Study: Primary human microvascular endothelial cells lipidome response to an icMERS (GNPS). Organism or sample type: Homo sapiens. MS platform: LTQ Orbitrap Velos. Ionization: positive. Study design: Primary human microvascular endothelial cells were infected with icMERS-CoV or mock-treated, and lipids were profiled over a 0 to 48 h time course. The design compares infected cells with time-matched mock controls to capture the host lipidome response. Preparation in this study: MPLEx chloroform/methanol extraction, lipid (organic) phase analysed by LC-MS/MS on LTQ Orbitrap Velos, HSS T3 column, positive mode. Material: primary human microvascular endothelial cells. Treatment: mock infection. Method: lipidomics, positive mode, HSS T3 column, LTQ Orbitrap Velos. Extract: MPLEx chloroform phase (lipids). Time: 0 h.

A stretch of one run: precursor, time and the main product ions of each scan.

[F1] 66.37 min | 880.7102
dominant (above 50% of base peak): [184.043 / 739.712]
intermediate (10-50%): [510.561 / 821.675]
minor (below 10%): [511.595 / 589.455 / 592.479 / 597.439 / 607.467 / 820.730 / 861.933 / 862.821 / 863.742]

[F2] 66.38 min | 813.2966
dominant (above 50% of base peak): [673.727]
intermediate (10-50%): [184.091 / 475.438 / 629.680 / 795.904]
minor (below 10%): [474.445 / 796.876]

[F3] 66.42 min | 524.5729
dominant (above 50% of base peak): [370.433 / 507.587]
intermediate (10-50%): [506.682]
minor (below 10%): [268.328 / 296.348 / 300.367 / 314.374 / 505.845]

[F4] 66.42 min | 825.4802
dominant (above 50% of base peak): [184.073]
intermediate (10-50%): [185.076 / 713.429 / 769.492]
minor (below 10%): [587.289 / 643.350]

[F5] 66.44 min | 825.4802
dominant (above 50% of base peak): [451.462 / 808.412]
intermediate (10-50%): [769.574]
minor (below 10%): [184.038 / 699.446 / 807.290]

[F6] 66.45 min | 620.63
dominant (above 50% of base peak): [592.703 / 602.655]
intermediate (10-50%): [593.697 / 601.673 / 603.607]
minor (below 10%): [265.234 / 298.318 / 321.303 / 562.572 / 584.647 / 585.655]

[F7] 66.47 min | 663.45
dominant (above 50% of base peak): [607.391]
intermediate (10-50%): [551.340 / 645.705]

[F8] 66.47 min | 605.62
dominant (above 50% of base peak): [95.085 / 109.101 / 123.116]
intermediate (10-50%): [97.100 / 107.085 / 111.116 / 121.101 / 125.096 / 125.132 / 135.116 / 137.132 / 149.132 / 163.148 / 165.163 / 177.163 / 191.178 / 265.252 / 587.609]

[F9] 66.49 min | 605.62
dominant (above 50% of base peak): [587.640]
intermediate (10-50%): [569.595]
minor (below 10%): [191.174 / 265.241 / 492.549 / 547.624 / 549.559 / 586.593 / 588.627]

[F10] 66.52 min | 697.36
dominant (above 50% of base peak): [323.346 / 641.551 / 679.754 / 680.420]
intermediate (10-50%): [305.363 / 311.347 / 340.012 / 397.393 / 398.380 / 639.809 / 640.565 / 678.809]
minor (below 10%): [424.399 / 592.631 / 636.785 / 638.885 / 661.855 / 662.737]

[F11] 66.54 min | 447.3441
dominant (above 50% of base peak): [141.176 / 289.154]
intermediate (10-50%): [99.107 / 307.184]
minor (below 10%): [149.011]

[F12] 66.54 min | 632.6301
dominant (above 50% of base peak): [264.282 / 614.630]
intermediate (10-50%): [602.644]
minor (below 10%): [282.268 / 368.413]

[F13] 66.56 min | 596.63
dominant (above 50% of base peak): [201.106 / 578.722 / 579.641]
intermediate (10-50%): [173.124 / 267.235 / 268.285 / 295.335 / 296.337 / 324.400 / 521.651 / 536.611 / 543.665 / 550.674 / 561.771]
minor (below 10%): [239.248 / 297.329 / 323.387 / 534.694]

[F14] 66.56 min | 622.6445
dominant (above 50% of base peak): [323.330 / 622.647]
intermediate (10-50%): [267.267 / 296.330 / 310.309 / 352.392 / 604.637]
minor (below 10%): [95.085 / 109.101 / 295.298 / 300.325 / 324.334 / 338.341 / 356.387 / 366.372 / 593.640 / 594.644 / 605.640]

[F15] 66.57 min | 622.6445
dominant (above 50% of base peak): [323.340 / 604.692]
intermediate (10-50%): [267.284 / 300.348 / 310.323 / 328.369 / 338.367 / 356.400 / 605.673]
minor (below 10%): [282.290 / 295.345 / 324.145 / 587.621 / 593.724]

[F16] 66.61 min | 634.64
dominant (above 50% of base peak): [264.268 / 265.271]
intermediate (10-50%): [253.271 / 266.274 / 282.278 / 283.281]
minor (below 10%): [252.268 / 268.299 / 284.284 / 616.632]

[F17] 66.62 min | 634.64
dominant (above 50% of base peak): [616.653]
intermediate (10-50%): [264.302 / 265.298 / 266.262 / 604.676 / 615.766]

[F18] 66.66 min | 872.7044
dominant (above 50% of base peak): [184.099 / 687.667]
intermediate (10-50%): [854.876]

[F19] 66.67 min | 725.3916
dominant (above 50% of base peak): [351.344 / 707.747 / 708.432]
intermediate (10-50%): [333.353 / 339.991 / 364.316 / 365.278 / 594.715 / 667.750 / 668.623 / 669.619 / 706.843]
minor (below 10%): [361.431 / 362.425 / 400.336 / 627.705 / 666.768 / 697.848]

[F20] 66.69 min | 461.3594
dominant (above 50% of base peak): [141.141 / 155.107 / 289.100 / 303.150]
intermediate (10-50%): [85.115 / 99.121 / 149.101 / 307.183 / 321.272 / 443.444]
minor (below 10%): [83.095 / 113.136 / 444.253]

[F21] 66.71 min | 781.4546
dominant (above 50% of base peak): [407.418]
intermediate (10-50%): [340.049 / 389.458 / 764.341]

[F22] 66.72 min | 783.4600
dominant (above 50% of base peak): [407.444 / 408.479 / 409.441]
intermediate (10-50%): [339.992 / 342.054 / 389.468 / 390.462 / 391.426 / 765.867 / 766.640]
minor (below 10%): [341.062 / 764.879]

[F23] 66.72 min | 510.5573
dominant (above 50% of base peak): [492.548 / 493.559]
intermediate (10-50%): [254.304 / 282.348 / 296.319 / 356.418]

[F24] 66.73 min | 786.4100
dominant (above 50% of base peak): [184.072]
intermediate (10-50%): [313.272 / 395.350 / 786.410]

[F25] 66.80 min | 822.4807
dominant (above 50% of base peak): [184.072 / 495.437 / 549.471 / 577.586 / 605.627]
intermediate (10-50%): [467.325 / 521.547 / 523.584 / 681.570 / 779.690 / 787.745 / 804.610 / 805.606]
minor (below 10%): [551.583 / 633.707 / 637.700 / 748.677 / 766.834]

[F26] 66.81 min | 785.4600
dominant (above 50% of base peak): [408.490 / 767.796 / 768.498]
intermediate (10-50%): [184.151 / 341.984 / 389.399 / 390.476 / 393.387 / 407.486 / 411.476 / 725.807 / 766.856]
minor (below 10%): [340.067 / 342.975 / 344.072 / 473.473 / 644.697 / 727.927]

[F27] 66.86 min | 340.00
dominant (above 50% of base peak): [340.003]
intermediate (10-50%): [130.991 / 276.042]
minor (below 10%): [91.008 / 104.016 / 105.024 / 121.019 / 124.022 / 196.982 / 216.989 / 218.984 / 230.020 / 263.011]

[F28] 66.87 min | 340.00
dominant (above 50% of base peak): [276.023]
intermediate (10-50%): [103.993 / 219.064 / 263.003 / 322.309]
minor (below 10%): [131.026 / 197.022 / 280.159 / 282.351 / 284.256 / 304.204 / 323.331]

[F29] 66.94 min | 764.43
dominant (above 50% of base peak): [184.073]
intermediate (10-50%): [185.076 / 186.077]
minor (below 10%): [109.100 / 579.531]

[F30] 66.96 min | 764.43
dominant (above 50% of base peak): [579.576 / 746.734]
intermediate (10-50%): [184.062 / 591.741 / 623.541 / 729.708 / 745.800 / 747.768]
minor (below 10%): [395.470 / 491.308 / 578.690 / 592.680 / 703.840 / 704.747 / 706.892 / 708.590 / 728.742 / 748.666]

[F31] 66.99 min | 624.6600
dominant (above 50% of base peak): [300.349 / 356.437]
intermediate (10-50%): [267.285 / 268.314 / 323.398 / 605.711 / 606.707 / 607.695]
minor (below 10%): [357.424 / 589.674]

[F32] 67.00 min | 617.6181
dominant (above 50% of base peak): [95.085 / 109.101 / 113.059 / 123.116 / 137.132 / 151.147 / 617.626]
intermediate (10-50%): [97.100 / 111.116 / 123.080 / 127.075 / 137.096 / 151.111 / 155.106 / 165.127 / 165.163 / 179.142 / 599.611]

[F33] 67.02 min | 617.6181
dominant (above 50% of base peak): [599.658]
intermediate (10-50%): [309.307 / 323.338 / 351.381 / 365.301 / 393.391 / 407.408 / 421.431 / 435.467 / 449.471]
minor (below 10%): [281.273 / 337.344 / 379.349 / 477.521 / 491.507 / 547.558 / 561.586 / 581.676]

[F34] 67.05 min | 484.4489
dominant (above 50% of base peak): [427.471]

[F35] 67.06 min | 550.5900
dominant (above 50% of base peak): [550.598]
intermediate (10-50%): [284.320]
minor (below 10%): [300.370 / 312.359 / 532.641]

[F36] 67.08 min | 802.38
dominant (above 50% of base peak): [184.044 / 661.693]
intermediate (10-50%): [617.584 / 783.805 / 784.791]
minor (below 10%): [185.048 / 489.464 / 518.542 / 629.579 / 647.734 / 741.759 / 742.721 / 765.787 / 785.873]

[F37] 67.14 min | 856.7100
dominant (above 50% of base peak): [184.024]
intermediate (10-50%): [715.756]
minor (below 10%): [838.921]

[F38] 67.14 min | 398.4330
dominant (above 50% of base peak): [310.346 / 328.356 / 398.434]
intermediate (10-50%): [338.376]
minor (below 10%): [311.353 / 312.361]

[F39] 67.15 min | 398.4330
dominant (above 50% of base peak): [398.430]
intermediate (10-50%): [311.361]
minor (below 10%): [312.375 / 354.432 / 380.415]

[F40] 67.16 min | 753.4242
dominant (above 50% of base peak): [379.387 / 735.885]
intermediate (10-50%): [339.979 / 361.376 / 696.647 / 697.680 / 734.804 / 736.556]
minor (below 10%): [364.284 / 392.340 / 393.374 / 695.781]

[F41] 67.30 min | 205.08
dominant (above 50% of base peak): [104.069 / 205.084]
intermediate (10-50%): [149.007 / 150.032 / 181.006]

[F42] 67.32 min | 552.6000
dominant (above 50% of base peak): [552.604]
intermediate (10-50%): [296.330]
minor (below 10%): [268.299 / 272.294 / 282.315 / 294.314 / 295.318 / 296.294 / 297.334 / 300.325 / 314.304 / 533.583 / 534.599 / 535.546]

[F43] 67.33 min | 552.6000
dominant (above 50% of base peak): [314.345 / 534.654 / 535.618]
intermediate (10-50%): [272.291 / 300.348 / 533.609]
minor (below 10%): [496.397]

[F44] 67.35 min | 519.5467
dominant (above 50% of base peak): [501.579]
intermediate (10-50%): [123.127 / 151.133 / 165.165 / 337.376 / 351.435 / 365.370 / 379.423 / 393.468 / 435.467 / 502.535]
minor (below 10%): [109.125 / 137.123 / 179.217 / 193.132 / 207.200 / 309.361 / 407.462]

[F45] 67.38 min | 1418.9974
dominant (above 50% of base peak): [345.241 / 346.175 / 405.072 / 480.226 / 554.623 / 1401.441]
intermediate (10-50%): [347.235 / 407.112 / 417.147 / 465.157 / 539.132 / 827.402 / 845.670 / 1157.933 / 1340.786 / 1341.597 / 1383.171 / 1400.353]

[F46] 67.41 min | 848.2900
dominant (above 50% of base peak): [184.073 / 221.083]
intermediate (10-50%): [147.065 / 149.044 / 185.076 / 207.031 / 222.084 / 223.080 / 225.042 / 226.042 / 227.038 / 239.094 / 281.050 / 283.047 / 295.101 / 299.060]
minor (below 10%): [241.089 / 282.051]

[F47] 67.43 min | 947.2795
dominant (above 50% of base peak): [613.596 / 928.923 / 929.934]
intermediate (10-50%): [599.623 / 614.555 / 649.773 / 650.661 / 779.841 / 875.753 / 876.718 / 886.913 / 887.748 / 893.885 / 894.884 / 910.899 / 912.022 / 912.969 / 930.823]

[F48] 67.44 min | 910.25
dominant (above 50% of base peak): [431.097]
intermediate (10-50%): [340.939 / 342.110 / 343.016 / 355.072 / 356.069 / 357.069 / 358.164 / 359.236 / 429.071 / 430.138 / 432.133 / 433.118 / 891.904 / 892.985]
minor (below 10%): [184.091 / 283.095 / 893.646]

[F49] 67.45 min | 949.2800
dominant (above 50% of base peak): [913.927 / 931.110 / 931.984]
intermediate (10-50%): [601.662 / 613.614 / 614.587 / 615.607 / 649.561 / 650.584 / 651.612 / 665.825 / 877.875 / 893.949 / 894.943 / 895.933 / 896.859 / 913.023 / 932.902]

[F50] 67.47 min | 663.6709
dominant (above 50% of base peak): [495.263 / 551.326]
intermediate (10-50%): [439.201 / 607.389]
minor (below 10%): [95.085 / 123.116 / 645.663]

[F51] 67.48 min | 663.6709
dominant (above 50% of base peak): [607.406]
intermediate (10-50%): [551.344 / 645.652]
minor (below 10%): [646.728]

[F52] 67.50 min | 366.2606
dominant (above 50% of base peak): [197.058 / 366.266]
intermediate (10-50%): [106.086 / 113.073 / 170.952 / 203.096 / 317.817 / 321.295 / 345.194]

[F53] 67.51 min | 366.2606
dominant (above 50% of base peak): [348.339 / 349.384]
intermediate (10-50%): [241.282 / 268.248 / 282.285 / 306.214 / 307.264 / 308.330 / 309.171 / 321.327 / 324.350 / 331.399]
minor (below 10%): [133.071 / 266.229 / 290.343 / 296.335 / 323.334 / 340.224]

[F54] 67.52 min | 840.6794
dominant (above 50% of base peak): [184.072 / 339.287]
intermediate (10-50%): [95.085 / 97.100 / 109.100 / 121.101 / 135.116 / 292.299 / 367.319 / 404.423 / 451.412 / 502.400]
minor (below 10%): [93.069 / 107.085 / 123.116 / 124.999 / 149.132 / 775.534]

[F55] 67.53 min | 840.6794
dominant (above 50% of base peak): [502.451]
intermediate (10-50%): [339.311 / 390.286 / 474.412 / 655.647 / 822.747]
minor (below 10%): [392.334 / 446.363 / 451.459 / 699.716]

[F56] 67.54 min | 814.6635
dominant (above 50% of base peak): [184.073 / 313.272]
intermediate (10-50%): [339.288 / 423.381 / 451.412 / 502.399]
minor (below 10%): [95.085 / 97.100 / 109.101 / 185.076 / 341.304 / 378.408 / 392.290 / 395.350 / 404.423 / 476.384 / 629.547]

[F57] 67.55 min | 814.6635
dominant (above 50% of base peak): [476.397 / 502.420]
intermediate (10-50%): [184.055 / 339.310 / 364.260 / 392.290 / 420.322 / 423.383 / 451.452 / 474.354 / 629.558 / 673.707 / 796.775]
minor (below 10%): [313.258 / 448.345 / 795.979]

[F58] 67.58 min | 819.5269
dominant (above 50% of base peak): [445.476 / 463.487]
intermediate (10-50%): [322.011 / 802.600]
minor (below 10%): [634.731 / 801.976]

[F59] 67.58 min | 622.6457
dominant (above 50% of base peak): [622.646]
intermediate (10-50%): [267.267 / 298.309 / 323.329 / 604.636]
minor (below 10%): [95.085 / 97.100 / 109.101 / 123.116 / 265.251 / 280.300 / 282.314 / 284.293 / 312.325 / 354.372 / 548.610]

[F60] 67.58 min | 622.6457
dominant (above 50% of base peak): [587.638 / 604.723]
intermediate (10-50%): [298.302 / 354.427 / 569.639 / 605.670]
minor (below 10%): [167.163 / 323.361]

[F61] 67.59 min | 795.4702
dominant (above 50% of base peak): [421.413]
intermediate (10-50%): [339.997 / 403.476 / 778.310]
minor (below 10%): [739.684 / 777.277]

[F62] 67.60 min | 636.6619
dominant (above 50% of base peak): [618.741]
intermediate (10-50%): [267.314 / 268.275 / 296.319 / 337.399 / 340.399 / 352.416 / 601.699 / 619.674]
minor (below 10%): [281.269 / 284.325 / 295.326 / 297.326 / 309.231 / 314.326 / 576.686 / 580.639 / 590.754]

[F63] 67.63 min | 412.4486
dominant (above 50% of base peak): [282.314 / 300.325 / 412.450]
intermediate (10-50%): [284.330]
minor (below 10%): [283.322]

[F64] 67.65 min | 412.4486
dominant (above 50% of base peak): [283.350 / 300.376]
intermediate (10-50%): [284.357]

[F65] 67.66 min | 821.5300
dominant (above 50% of base peak): [447.503 / 463.554 / 464.527 / 465.483 / 804.000]
intermediate (10-50%): [321.962 / 324.052 / 445.489 / 446.474 / 803.008 / 804.643]
minor (below 10%): [323.026 / 462.806 / 636.744 / 723.804 / 765.740]

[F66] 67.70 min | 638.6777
dominant (above 50% of base peak): [620.650 / 638.678]
intermediate (10-50%): [603.625 / 621.601]
minor (below 10%): [313.377 / 562.530 / 563.676 / 576.659 / 577.641 / 578.643 / 582.306 / 583.488 / 585.645 / 592.695 / 602.660]

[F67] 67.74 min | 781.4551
dominant (above 50% of base peak): [407.432]
intermediate (10-50%): [340.015 / 389.437 / 725.685 / 763.785 / 764.490]
minor (below 10%): [392.362 / 746.868 / 762.757]

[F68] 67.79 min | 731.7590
dominant (above 50% of base peak): [713.792]
intermediate (10-50%): [193.192 / 311.299 / 312.300 / 695.802 / 714.722]
minor (below 10%): [165.110 / 179.170 / 393.458 / 669.855 / 671.801 / 675.656 / 685.813]

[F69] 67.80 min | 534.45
dominant (above 50% of base peak): [308.329 / 534.457]
intermediate (10-50%): [109.101 / 504.548]

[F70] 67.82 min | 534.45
dominant (above 50% of base peak): [516.552]
intermediate (10-50%): [308.334 / 517.490]
minor (below 10%): [224.266 / 350.434 / 476.563]

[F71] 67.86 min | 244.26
dominant (above 50% of base peak): [226.226]
intermediate (10-50%): [185.236 / 227.168]
minor (below 10%): [110.010 / 208.106]

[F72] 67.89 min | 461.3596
dominant (above 50% of base peak): [141.086 / 289.066 / 303.183]
intermediate (10-50%): [85.083 / 99.072 / 149.040 / 155.139 / 307.148 / 321.180 / 443.420]
minor (below 10%): [113.094]

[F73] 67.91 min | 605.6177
dominant (above 50% of base peak): [605.617]
intermediate (10-50%): [547.581 / 555.585 / 573.558 / 587.650]
minor (below 10%): [177.133 / 191.180 / 265.249 / 266.287 / 267.198 / 321.283 / 521.549 / 549.514 / 563.667 / 569.612 / 586.745 / 588.644]

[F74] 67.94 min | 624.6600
dominant (above 50% of base peak): [624.662]
minor (below 10%): [267.267 / 268.271 / 282.278 / 296.330 / 300.289 / 300.325 / 323.329 / 324.334 / 352.392 / 356.387 / 368.387 / 410.434 / 494.527 / 508.543 / 522.558 / 605.640 / 606.650]
